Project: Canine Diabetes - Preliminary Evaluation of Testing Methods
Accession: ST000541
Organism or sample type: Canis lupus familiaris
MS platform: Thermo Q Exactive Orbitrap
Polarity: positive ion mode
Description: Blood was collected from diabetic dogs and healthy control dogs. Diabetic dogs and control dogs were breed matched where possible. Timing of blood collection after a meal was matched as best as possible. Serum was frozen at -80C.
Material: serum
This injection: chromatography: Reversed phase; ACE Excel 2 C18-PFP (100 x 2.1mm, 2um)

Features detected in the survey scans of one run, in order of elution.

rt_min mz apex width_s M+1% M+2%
6.46 146.117 5.0e5 3 7 -
6.46 123.080 3.4e5 9 - -
6.46 185.626 2.7e5 5 23 -
6.47 157.083 9.1e5 4 6 -
6.47 115.039 1.7e5 4 - -
6.48 180.101 2.3e5 2 11 -
6.49 192.065 1.2e6 2 10 -
6.49 136.076 3.8e5 2 9 -
6.49 143.039 4.6e5 101 6 -
6.50 208.120 2.0e5 3 - -
6.50 130.025 9.2e5 3 - -
6.50 139.030 3.1e5 2 - -
6.50 150.538 1.6e5 2 - -
6.51 200.014 7.5e5 3 7 10
6.51 149.519 3.4e5 3 - -
6.51 254.160 2.2e5 2 - -
6.51 193.100 1.8e5 3 - -
6.51 142.034 1.8e5 3 - -
6.53 140.107 1.9e5 8 - -
6.54 228.120 1.8e5 2 - -
6.56 323.105 1.7e5 2 15 -
6.58 124.087 2.1e5 82 - -
6.59 100.510 2.1e5 80 - -
6.59 156.042 2.3e5 61 - -
6.59 151.039 2.1e5 1 - -
6.59 203.052 2.0e5 1 - -
6.59 139.531 1.9e5 1 - -
6.60 77.999 1.8e5 22 - -
6.61 287.073 5.4e5 2 10 -
6.61 282.118 2.2e5 2 - -
6.62 203.139 1.7e5 2 - -
6.62 144.102 6.8e5 3 7 -
6.62 150.049 4.0e5 2 11 -
6.62 119.049 3.3e5 3 - -
6.62 170.562 2.7e5 2 25 -
6.62 242.099 2.6e5 2 8 -
6.62 159.054 2.4e5 2 - -
6.62 125.107 2.1e5 3 - -
6.62 128.054 2.0e5 2 - -
6.62 99.080 2.0e5 3 - -
6.63 88.039 1.6e5 4 - -
6.63 180.063 2.4e5 7 7 -
6.64 139.544 1.8e5 6 - -
6.64 134.045 2.3e5 3 - -
6.65 240.180 7.2e5 2 10 -
6.65 212.149 3.2e5 2 8 -
6.65 219.711 9.5e5 7 30 -
6.65 221.091 5.6e5 2 13 -
6.67 262.164 4.1e5 2 14 -
6.67 82.022 2.9e5 26 - -
6.68 240.120 2.1e5 2 - -
6.69 82.022 3.0e5 2 - -
6.72 91.524 1.9e5 17 - -
6.73 305.085 4.6e5 2 15 -
6.73 151.061 2.7e5 2 - -
6.73 283.103 2.4e5 2 13 -
6.73 216.123 7.1e5 2 11 -
6.73 227.102 4.2e5 3 11 -
6.73 144.102 2.0e5 3 - -
6.74 146.081 3.3e5 3 5 -
6.74 100.076 1.9e5 5 - -
6.75 133.544 2.2e5 2 - -
6.76 233.091 1.6e5 2 - -
6.76 170.081 3.9e5 2 11 -
6.77 82.022 3.3e5 5 - -
6.80 189.123 3.3e5 2 9 -
6.80 237.086 7.4e5 2 18 -
6.81 115.075 2.0e5 31 - -
6.81 286.103 1.7e5 2 - -
6.82 180.159 2.2e5 2 10 -
6.82 152.128 1.9e5 2 - -
6.82 138.091 9.9e5 2 9 -
6.82 231.170 5.2e5 2 11 -
6.83 247.128 3.9e5 2 12 -
6.84 82.537 6.9e5 81 - -
6.84 165.112 1.9e5 2 10 -
6.85 353.196 4.6e5 2 23 -
6.85 99.512 4.5e5 97 - -
6.85 243.073 1.7e5 2 16 -
6.85 193.097 2.6e5 2 10 -
6.85 191.081 2.6e5 2 - -
6.86 221.091 8.9e5 3 13 -
6.86 174.112 4.6e5 2 10 -
6.87 82.022 3.5e5 7 - -
6.87 122.096 2.7e5 6 - -
6.87 210.112 2.4e5 9 - -
6.88 382.170 6.0e5 2 16 4
6.88 210.562 5.1e5 2 18 -
6.88 220.117 4.7e5 2 11 -
6.88 251.077 4.4e5 2 10 -
6.88 273.059 2.9e5 2 15 -
6.91 111.044 4.5e5 2 8 -
6.91 129.055 3.8e5 3 - -
6.92 212.206 3.5e5 11 - -
6.93 207.087 3.2e5 5 12 -
6.94 229.069 4.1e5 2 9 -
6.94 141.807 1.9e5 9 - -
6.94 143.106 2.7e5 3 - -
6.94 183.099 4.3e5 2 9 -
6.94 77.999 1.7e5 19 - -
6.95 99.014 3.1e5 77 - -
6.95 89.507 9.2e5 42 - -
6.95 92.522 5.7e5 82 - -
6.96 231.133 3.3e5 2 9 -
6.96 160.075 7.0e5 2 13 -
6.97 82.022 3.8e5 10 - -
6.97 311.123 3.2e5 2 14 -
6.97 244.154 2.5e5 2 16 -
6.99 145.035 1.3e6 193 - -
6.99 160.096 4.2e5 2 8 -
6.99 100.029 3.7e5 81 - -
6.99 195.112 6.4e5 2 11 -
7.00 231.170 2.0e5 2 15 -
7.01 263.084 4.1e5 2 14 -
7.01 178.122 4.6e5 9 - -
7.02 171.112 1.8e5 2 - -
7.02 183.062 2.6e5 2 8 -
7.02 134.044 1.9e5 2 - -
7.03 312.129 2.8e5 2 15 -
7.03 336.107 2.0e5 2 19 -
7.04 134.036 8.1e5 2 - -
7.04 129.055 4.2e5 2 - -
7.04 111.044 3.7e5 2 7 -
7.04 122.528 2.1e5 2 - -
7.04 147.065 1.7e5 2 - -
7.04 216.159 1.7e5 2 - -
7.05 239.148 1.1e6 2 11 2
7.05 261.130 1.0e6 2 11 1
7.05 256.175 7.6e5 2 11 -
7.05 284.206 3.0e5 2 17 -
7.05 208.133 1.8e5 4 - -
7.07 165.541 3.7e5 2 13 -
7.07 136.073 1.8e5 3 - -
7.07 214.143 1.8e5 2 - -
7.07 154.033 1.8e5 2 13 -
7.07 83.517 1.7e5 1 - -
7.07 145.028 1.9e5 2 - -
7.09 113.060 6.2e5 3 6 -
7.09 126.039 2.8e5 2 - -
7.10 140.552 5.5e5 2 - -
7.10 182.080 1.8e5 4 - -
7.10 142.086 5.1e5 2 9 -
7.11 116.016 2.2e5 2 - -
7.12 172.096 9.6e5 2 8 -
7.12 194.078 9.3e5 2 7 -
7.12 244.154 5.7e5 4 14 -
7.12 217.154 2.4e5 2 13 -
7.12 82.022 4.1e5 3 - -
7.13 89.507 9.3e5 5 - -
7.13 230.138 3.4e5 2 10 -
7.13 247.128 2.8e5 2 15 -
7.13 83.517 1.7e5 4 - -
7.14 77.999 1.7e5 10 - -
7.15 89.507 9.4e5 7 - -
7.15 158.096 4.8e5 5 14 -
7.15 82.022 4.3e5 5 - -
7.16 261.144 9.1e5 2 11 -
7.17 255.133 1.0e6 2 11 -
7.17 237.123 3.7e5 2 14 -
7.17 275.109 1.9e5 2 12 15
7.18 236.094 1.3e6 2 10 4
7.18 130.050 2.9e5 2 - -
7.19 231.170 1.0e6 2 12 -
7.19 178.551 2.3e5 2 11 -
7.19 258.076 1.7e5 2 - -
7.19 158.038 2.3e5 2 16 -
7.22 203.091 2.5e5 2 9 -
7.23 181.083 3.7e5 2 8 -
7.24 141.091 3.2e5 2 7 -
7.24 88.023 2.2e5 2 - -
7.25 298.005 2.3e5 2 14 -
7.26 144.081 2.7e5 2 15 -
7.26 88.023 2.2e5 3 - -
7.27 192.068 3.2e5 2 7 -
7.27 77.999 1.8e5 23 - -
7.27 146.980 2.6e5 22 - -
7.30 83.517 1.8e5 4 - -
7.30 244.154 8.9e5 2 14 -
7.31 144.982 5.7e5 22 - -
7.31 127.039 2.7e5 2 - -
7.32 300.201 1.3e6 2 12 2
7.32 305.156 5.4e5 2 13 -
7.32 283.174 4.4e5 2 15 -
7.32 82.022 4.3e5 2 - -
7.32 88.023 2.2e5 9 - -
7.33 102.007 1.7e5 24 - -
7.34 223.093 1.9e5 2 - -
7.34 83.517 1.8e5 3 - -
7.34 89.507 1.0e6 6 - -
7.34 192.138 6.0e5 3 13 -
7.36 175.047 1.7e5 2 - -
7.36 232.154 1.2e6 2 12 -
7.37 225.109 1.9e5 15 - -
7.38 302.195 1.2e6 2 16 2
7.38 236.127 7.0e5 2 15 -
7.38 89.507 1.0e6 7 - -
7.40 82.022 4.3e5 6 - -
7.41 295.005 6.0e5 5 12 6
7.41 258.169 3.1e5 2 16 -
7.41 367.149 2.2e5 2 - -
